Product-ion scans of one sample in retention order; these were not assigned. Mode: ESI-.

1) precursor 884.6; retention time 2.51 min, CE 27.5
strong (>30%): 773.3 774.0 764.6
medium (5-30%): 866.1 755.7 765.5 867.0
weak (<5%): 865.2

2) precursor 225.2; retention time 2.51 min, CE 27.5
strong (>30%): 83.0 207.1
medium (5-30%): 192.0 143.1 81.0 125.1 193.0
weak (<5%): 208.2 84.1 181.0

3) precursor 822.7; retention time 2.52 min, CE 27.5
strong (>30%): 791.7 804.6 813.6
medium (5-30%): 800.7 792.6 782.8 805.5 796.1 795.4
weak (<5%): 426.3 446.3 798.7 801.5 773.7 692.6 770.0 783.6

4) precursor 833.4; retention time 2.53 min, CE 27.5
strong (>30%): 802.7 811.7 815.7
medium (5-30%): 803.5 816.4 824.6 812.5 781.2 789.7 793.5 809.7 446.2
weak (<5%): 794.1 780.3 807.3 790.4 787.9

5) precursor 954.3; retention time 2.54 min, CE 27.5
strong (>30%): 936.4 937.2
medium (5-30%): 896.7 927.8 840.5 887.9 928.7 945.1 897.6 842.8 832.2 946.1
weak (<5%): 930.5 938.2 843.6 718.4 879.4 918.2 888.7 923.6 921.4 889.4 853.9 922.5 710.1 655.4 904.7 823.0

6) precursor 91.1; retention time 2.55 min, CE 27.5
strong (>30%): 90.9
medium (5-30%): 70.9
weak (<5%): 59.0 89.0

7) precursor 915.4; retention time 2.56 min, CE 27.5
strong (>30%): 884.3 897.2 885.2
medium (5-30%): 905.9 893.3 898.2 804.7 805.5 875.3 814.1 554.4 894.1 802.3
weak (<5%): 517.4 806.3 891.1 862.4 783.0 803.1 876.0 796.4 906.6 895.5 892.1 853.8 871.4

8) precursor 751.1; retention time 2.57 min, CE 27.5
strong (>30%): 742.0 504.2 732.8 733.5 720.6 719.8
medium (5-30%): 728.9 505.2 727.1 407.3 474.3 707.3 706.6 377.3 736.0 729.6 711.7 604.0 595.1 506.3 713.9
weak (<5%): 710.9 475.3 698.1 718.2 677.6 705.6 742.9

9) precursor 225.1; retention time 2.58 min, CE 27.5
strong (>30%): 82.9 207.1
medium (5-30%): 143.1 81.0 192.0 125.0 208.2
weak (<5%): 209.2 84.1

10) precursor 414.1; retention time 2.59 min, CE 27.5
strong (>30%): 397.1 341.1 353.1 396.3
medium (5-30%): 190.0 294.1
weak (<5%): 370.2 355.1 293.1 334.1 398.2 379.2 311.2 192.1 338.1 378.2 275.2 354.1 342.2

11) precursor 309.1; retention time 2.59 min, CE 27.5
strong (>30%): 265.0
medium (5-30%): 266.1

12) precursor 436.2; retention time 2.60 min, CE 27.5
strong (>30%): 419.1
medium (5-30%): 420.1 341.2 377.0
weak (<5%): 360.1

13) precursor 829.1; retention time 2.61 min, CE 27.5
strong (>30%): 414.1
medium (5-30%): 397.1
weak (<5%): 353.1 341.2

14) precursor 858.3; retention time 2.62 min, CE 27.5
strong (>30%): 827.7 827.0 840.7 849.1 839.9
medium (5-30%): 835.9 748.2 836.5 818.2 757.1 837.2 517.2 749.1
weak (<5%): 834.1 426.3 726.5 819.1 831.3 725.8 814.2 805.0 805.7 615.4 692.4 841.6

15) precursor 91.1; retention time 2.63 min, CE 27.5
strong (>30%): 91.0
medium (5-30%): 71.0 59.0
weak (<5%): 89.1

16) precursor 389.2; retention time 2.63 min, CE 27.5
strong (>30%): 307.2 263.0
medium (5-30%): 308.1 289.1 248.1 245.0 264.1
weak (<5%): 309.1 233.2 195.1 230.1 290.2 292.0 231.0

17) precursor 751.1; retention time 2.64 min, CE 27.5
strong (>30%): 741.9 733.1 504.2 720.1
medium (5-30%): 729.1 733.9 505.2 727.2 474.2 377.1 407.1 720.9 736.1 737.0 738.1 711.1
weak (<5%): 707.1 486.0 506.3 408.2 676.4 604.0 743.0 730.2 698.1 475.3 727.9 734.9

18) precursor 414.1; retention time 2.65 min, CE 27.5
strong (>30%): 397.1 341.1 353.1
medium (5-30%): 396.3 190.0 355.2
weak (<5%): 293.3 398.2 294.2 334.1 354.1 342.1 192.0 148.1 323.3 378.1 338.2 311.2 379.1

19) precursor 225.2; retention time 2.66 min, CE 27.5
strong (>30%): 83.0 207.1
medium (5-30%): 143.0 81.0 209.0 125.0 192.0 208.3
weak (<5%): 84.0

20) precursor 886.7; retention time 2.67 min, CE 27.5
strong (>30%): 855.8 868.7
medium (5-30%): 869.5 877.6 856.6 865.1 846.7 859.7 864.5 554.5 862.8
weak (<5%): 837.7 446.2 847.5 860.5 756.4 833.5 834.3 555.4

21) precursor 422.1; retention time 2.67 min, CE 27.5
strong (>30%): 405.0 378.1
medium (5-30%): 334.2
weak (<5%): 406.1

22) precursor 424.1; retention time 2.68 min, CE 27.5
strong (>30%): 407.1
medium (5-30%): 406.1 379.0

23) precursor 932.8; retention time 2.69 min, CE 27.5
strong (>30%): 902.3 901.5 915.1 914.4
medium (5-30%): 910.7 741.2 923.7 892.7 911.4 680.3
weak (<5%): 908.7 719.0 879.8 912.1 750.2 916.1 887.8 905.7 778.4 426.3 888.8 893.5 681.3

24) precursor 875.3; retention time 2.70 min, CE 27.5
strong (>30%): 844.2 857.1
medium (5-30%): 845.2 853.3 765.0 858.1 865.9 866.6 835.3 774.0 766.0 848.1
weak (<5%): 822.1 517.4 851.5 831.0 859.1 774.9 743.8 852.2 426.3 754.0

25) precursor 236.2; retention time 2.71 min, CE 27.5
strong (>30%): 88.0 146.9
medium (5-30%): 192.0 164.0 220.1 148.0 218.0 217.0 221.2
weak (<5%): 192.9 165.1 89.1 190.9 219.1 206.1

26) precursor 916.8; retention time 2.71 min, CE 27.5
strong (>30%): 898.7 899.5
medium (5-30%): 850.2 900.1 890.2 897.5 863.2
weak (<5%): 851.1 859.1 906.4 842.2 907.4 804.0 859.9 872.3 864.1 841.1 881.7 854.1 871.3 873.4

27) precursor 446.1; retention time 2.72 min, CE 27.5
strong (>30%): 366.1
medium (5-30%): 367.1 364.2 334.2
weak (<5%): 429.1

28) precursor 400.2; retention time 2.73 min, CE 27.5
strong (>30%): 383.1 192.1
medium (5-30%): 207.1 190.0

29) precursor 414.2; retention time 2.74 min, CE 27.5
strong (>30%): 355.1 338.1
medium (5-30%): 396.1
weak (<5%): 397.1 282.1

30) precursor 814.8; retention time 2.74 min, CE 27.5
strong (>30%): 400.2 414.1 338.2
medium (5-30%): 383.1 355.2 294.1
weak (<5%): 703.0 795.9 791.4 398.3 797.7 694.3

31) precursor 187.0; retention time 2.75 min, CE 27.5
strong (>30%): 186.9 106.9
medium (5-30%): 79.9 81.0
weak (<5%): 169.0 143.0 108.0

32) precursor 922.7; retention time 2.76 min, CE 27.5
strong (>30%): 891.3 904.2 892.2 913.2
medium (5-30%): 900.2 812.0 905.2 882.7 821.1 901.1 554.4 898.5
weak (<5%): 823.2 882.0 813.0 790.3 824.2 895.8 555.6 822.0 517.3 868.9 894.9

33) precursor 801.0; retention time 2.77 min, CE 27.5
strong (>30%): 400.2
weak (<5%): 383.1

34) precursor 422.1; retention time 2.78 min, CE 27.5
strong (>30%): 405.1
medium (5-30%): 406.2
weak (<5%): 378.2 287.1

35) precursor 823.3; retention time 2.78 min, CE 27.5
strong (>30%): 806.2 422.2 400.2 789.2
medium (5-30%): 405.2 807.2 813.1 383.2 804.2 790.2
weak (<5%): 791.3 778.4 792.3

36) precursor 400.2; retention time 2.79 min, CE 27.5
strong (>30%): 192.0 383.1 207.0
medium (5-30%): 190.1
weak (<5%): 146.0

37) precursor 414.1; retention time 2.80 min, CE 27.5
strong (>30%): 355.1 338.0
medium (5-30%): 397.2 396.2 341.1 353.2 369.1
weak (<5%): 356.1 190.1 370.2 395.5 398.3 282.2

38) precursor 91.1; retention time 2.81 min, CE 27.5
strong (>30%): 90.9
medium (5-30%): 70.9 58.9
weak (<5%): 89.0

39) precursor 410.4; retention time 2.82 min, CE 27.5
strong (>30%): 392.2 281.2 263.2
medium (5-30%): 127.9 393.2 282.1 366.1 219.0 264.1
weak (<5%): 129.0 367.3 348.3

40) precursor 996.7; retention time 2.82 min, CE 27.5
strong (>30%): 966.2 965.6 978.7
medium (5-30%): 974.6 979.6 805.3 957.3 956.6 987.5 554.4
weak (<5%): 782.9 972.8 680.4 975.6 943.9 969.6 981.7 970.3 885.2 814.3 806.0 555.4 783.5

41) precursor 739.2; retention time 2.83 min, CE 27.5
strong (>30%): 708.1 721.2 730.0
medium (5-30%): 699.2 708.9 722.0 710.4 637.2 717.7 646.1 716.9 711.3
weak (<5%): 665.6 700.0 666.4 731.2 615.0

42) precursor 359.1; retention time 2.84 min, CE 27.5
strong (>30%): 207.0 342.1
medium (5-30%): 189.9 151.0
weak (<5%): 314.2 343.1

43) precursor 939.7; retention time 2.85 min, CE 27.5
strong (>30%): 908.6 921.6
medium (5-30%): 909.5 917.8 922.6 930.3 748.1 899.4 680.3
weak (<5%): 915.7 900.2 829.1 918.6 929.2 916.7 725.9 426.2 886.5

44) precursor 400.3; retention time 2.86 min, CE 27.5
strong (>30%): 383.1 192.0 207.1
medium (5-30%): 190.0 382.5 384.2 193.0 195.1
weak (<5%): 326.4 208.0 194.0 340.1 356.1 357.2

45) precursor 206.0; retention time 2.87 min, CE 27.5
strong (>30%): 162.1
medium (5-30%): 160.9

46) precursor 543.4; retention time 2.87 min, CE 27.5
strong (>30%): 531.4 535.8
medium (5-30%): 527.0 502.8 525.1 526.0 498.1 534.7
weak (<5%): 364.0 453.4 454.2 506.7 507.4 532.4 484.2 528.9 510.0

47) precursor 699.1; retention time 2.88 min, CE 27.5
strong (>30%): 383.1 340.9
medium (5-30%): 442.7 281.0 681.0 539.3 263.0 255.1 680.1 653.3 678.2
weak (<5%): 634.4 221.1 655.1 323.1 637.2 284.3 477.1 441.4 410.0 603.3 497.3 588.1

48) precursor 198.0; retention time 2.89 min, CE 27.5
strong (>30%): 181.1

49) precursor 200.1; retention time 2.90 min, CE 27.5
strong (>30%): 183.0
medium (5-30%): 182.1
weak (<5%): 181.3

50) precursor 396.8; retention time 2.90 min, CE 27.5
strong (>30%): 198.1
weak (<5%): 181.0

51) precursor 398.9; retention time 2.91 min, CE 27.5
strong (>30%): 198.0 199.0
medium (5-30%): 200.0

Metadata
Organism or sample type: Rattus norvegicus
Instrument: Thermo Q Exactive Orbitrap
Sample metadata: method: negative mode, reversed phase C18-PFP; material: brain tissue; chromatography: Reversed phase; ACE Excel 2 C18-PFP (100 x 2.1mm, 2um)
Project: Cocaine administration and withdrawal
